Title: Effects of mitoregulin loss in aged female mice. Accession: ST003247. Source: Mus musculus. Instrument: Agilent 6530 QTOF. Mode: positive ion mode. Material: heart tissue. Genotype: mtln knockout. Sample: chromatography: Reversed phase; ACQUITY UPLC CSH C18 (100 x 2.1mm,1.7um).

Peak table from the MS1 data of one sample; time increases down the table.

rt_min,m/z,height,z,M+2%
10.37,640.588,5.8e3,1,-
10.37,792.560,4.7e3,1,-
10.37,788.628,2.9e3,-,-
10.37,502.321,2.6e3,-,-
10.37,664.456,2.0e3,-,-
10.39,778.589,2.5e3,-,-
10.40,893.489,5.6e3,1,56
10.40,330.336,3.1e3,-,-
10.43,194.118,4.9e3,-,-
10.43,773.355,2.7e3,-,-
10.45,840.688,3.1e3,-,-
10.46,195.122,1.8e4,-,-
10.48,749.547,7.3e3,-,-
10.49,749.748,1.5e4,1,16
10.49,727.565,4.4e3,1,-
10.49,1026.771,2.5e3,-,-
10.49,778.592,2.4e3,-,-
10.50,735.734,1.5e4,1,16
10.50,870.695,1.1e4,1,19
10.50,630.618,6.1e3,1,-
10.50,814.682,3.7e3,-,-
10.50,836.617,3.2e3,-,-
10.50,760.588,3.1e3,-,-
10.50,502.319,2.7e3,-,-
10.50,782.570,2.6e3,-,-
10.50,808.584,2.6e3,-,-
10.50,787.648,2.5e3,-,-
10.50,788.624,2.3e3,-,-
10.50,802.653,2.2e3,-,-
10.52,670.611,1.6e4,1,14
10.52,786.610,2.7e3,-,-
10.52,476.322,2.0e3,-,-
10.53,723.734,1.8e4,1,14
10.53,812.696,1.0e4,1,-
10.53,604.604,9.7e3,1,-
10.53,818.716,5.1e3,-,-
10.53,790.573,1.7e3,-,-
10.54,709.719,2.0e4,1,15
10.54,852.650,2.4e3,1,-
10.54,628.622,2.2e3,1,-
10.55,660.569,5.7e3,1,22
10.55,695.705,2.3e3,-,-
10.55,729.160,1.9e3,-,-
10.61,1126.745,4.4e3,1,31
10.61,1196.824,4.0e3,1,36
10.61,1210.838,2.8e3,1,37
10.65,829.714,7.3e3,1,19
10.66,686.584,2.6e3,-,-
10.71,100.112,1.9e3,-,-
10.74,222.112,2.9e3,-,-
10.75,173.078,1.9e3,-,-
10.77,685.436,1.8e3,-,-
10.78,661.480,3.4e3,1,-
10.80,906.261,1.7e3,1,80
10.84,217.104,8.2e3,1,-
10.84,824.656,6.9e3,1,21
10.84,621.630,1.9e3,1,-
10.85,241.221,2.3e3,-,-
10.85,687.555,2.0e3,1,-
10.85,413.267,1.9e3,-,-
10.86,846.638,5.2e3,1,26
10.86,682.599,3.6e3,1,-
10.87,862.617,1.8e3,1,29
10.88,708.613,2.4e3,1,24
10.90,793.730,1.9e3,1,-
10.92,305.156,2.8e3,-,-
10.93,674.585,2.8e3,1,25
10.93,618.621,2.3e3,1,21
10.93,187.060,1.8e3,-,-
10.94,636.630,1.6e4,1,12
10.94,723.734,4.6e3,1,17
10.94,737.750,4.1e3,1,17
11.04,1028.788,2.9e3,1,51
11.04,664.457,2.3e3,-,-
11.04,240.152,1.9e3,-,-
11.05,1126.746,1.9e4,1,29
11.05,1196.823,1.1e4,1,36
11.05,1210.839,8.1e3,1,37
11.05,846.695,5.1e3,1,-
11.06,843.724,6.9e3,1,18
11.06,197.081,4.9e3,-,-
11.06,797.644,4.2e3,1,23
11.06,994.820,4.0e3,1,30
11.06,884.744,2.5e3,1,26
11.06,811.608,1.9e3,-,-
11.06,284.179,1.7e3,-,-
11.06,760.589,1.7e3,1,37
11.07,842.696,3.6e3,-,-
11.07,792.558,2.9e3,1,-
11.07,897.753,2.4e3,1,44
11.07,887.614,2.1e3,1,29
11.07,969.519,2.0e3,1,-
11.07,841.657,2.0e3,-,-
11.09,872.709,5.3e3,1,18
11.09,838.610,4.5e3,1,-
11.09,681.486,2.8e3,-,-
11.10,822.637,2.2e3,-,-
11.10,896.746,2.1e3,-,-
11.11,642.603,3.6e3,1,-
11.16,318.148,2.4e3,-,-
11.18,222.111,2.5e3,-,-
11.23,760.764,2.4e3,1,24
11.23,173.078,1.8e3,-,-
11.24,659.645,3.6e3,1,14
11.24,681.627,2.7e3,1,22
11.24,413.267,1.9e3,-,-
11.25,746.749,2.2e3,1,24
11.30,225.209,7.8e3,-,-
11.30,1224.856,2.3e3,1,46
11.31,1154.776,2.1e3,1,37
11.32,650.645,2.1e4,1,12
11.32,751.766,5.2e3,1,21
11.32,688.604,3.0e3,1,28
11.32,1238.872,1.7e3,1,45
11.33,737.750,5.7e3,1,18
11.33,632.636,3.0e3,1,23
11.33,656.653,2.2e3,1,-
11.36,305.157,3.1e3,-,-
11.37,239.224,6.4e3,-,-
11.39,261.131,8.8e3,-,-
11.40,131.162,5.7e3,-,-
11.40,227.206,3.4e3,-,-
11.42,331.161,9.9e3,-,-
11.42,828.651,3.0e3,1,29
11.43,829.653,1.9e3,1,-
11.46,211.193,4.3e3,-,-
11.48,816.625,1.8e3,-,-
11.50,710.630,1.7e3,1,-
11.51,317.145,1.6e4,-,-
11.61,1512.989,2.3e3,1,46
11.63,1545.977,7.4e3,1,55
11.63,1567.967,3.8e3,1,45
11.64,455.316,5.6e3,1,-
11.64,577.426,4.7e3,1,16
11.64,109.101,3.3e3,-,-
11.64,671.506,3.0e3,1,-
11.64,388.255,2.6e3,-,-
11.64,205.194,2.5e3,-,-
11.64,699.538,1.9e3,1,-
11.64,231.211,1.9e3,-,-
11.65,868.719,2.4e4,1,23
11.65,894.734,1.2e4,1,-
11.65,645.488,7.4e3,1,-
11.65,713.552,7.4e3,1,19
11.65,836.596,6.2e3,-,-
11.65,839.668,6.2e3,-,-
11.65,854.696,5.7e3,1,26
11.65,603.441,5.2e3,1,18
11.65,467.316,5.1e3,1,-
11.65,535.379,5.0e3,1,-
11.65,237.113,4.9e3,1,-
11.65,591.441,4.9e3,1,-
11.65,523.379,4.8e3,1,-
11.65,441.301,4.6e3,1,-
11.65,659.505,4.6e3,1,-
11.65,509.363,4.5e3,1,-
11.65,801.640,4.2e3,1,26
11.65,777.618,4.2e3,1,27
11.65,399.254,4.0e3,1,18
11.65,259.243,3.6e3,-,-
11.65,763.605,3.3e3,-,-
11.65,177.165,2.9e3,-,-
11.65,149.132,2.8e3,-,-
11.65,599.557,2.7e3,1,-
11.65,373.238,2.7e3,-,-
11.65,341.321,2.5e3,1,-
11.65,217.195,2.3e3,-,-
11.65,273.258,2.3e3,-,-
11.65,163.148,2.2e3,-,-
11.65,263.128,2.2e3,-,-
11.65,575.408,2.2e3,1,-
11.65,507.349,2.2e3,-,-
11.65,245.227,2.1e3,-,-
11.65,1596.255,2.1e3,1,72
11.65,853.684,2.0e3,-,-
11.65,203.179,2.0e3,-,-
11.65,477.446,2.0e3,-,-
11.65,395.367,1.8e3,-,-
11.65,123.117,1.7e3,-,-
11.67,1612.230,9.5e3,1,73
11.67,327.305,3.7e3,1,-
11.67,885.600,3.1e3,1,-
11.67,792.557,3.0e3,1,-
11.67,826.673,3.0e3,1,35
11.67,387.255,2.7e3,-,-
11.67,191.180,2.4e3,-,-
11.67,409.383,2.1e3,-,-
11.67,251.129,1.8e3,-,-
11.69,664.660,2.5e3,1,-
11.72,1154.777,9.8e3,1,39
11.74,1224.856,7.9e3,1,38
11.74,1238.871,4.8e3,1,37
11.78,225.208,6.0e3,1,41
11.78,318.148,2.1e3,-,-
11.78,821.741,1.7e3,1,-
11.80,331.160,7.8e3,1,-
11.80,239.224,5.1e3,1,36
11.80,305.156,2.3e3,-,-
11.81,303.129,1.0e4,1,-
11.81,211.193,3.6e3,-,-
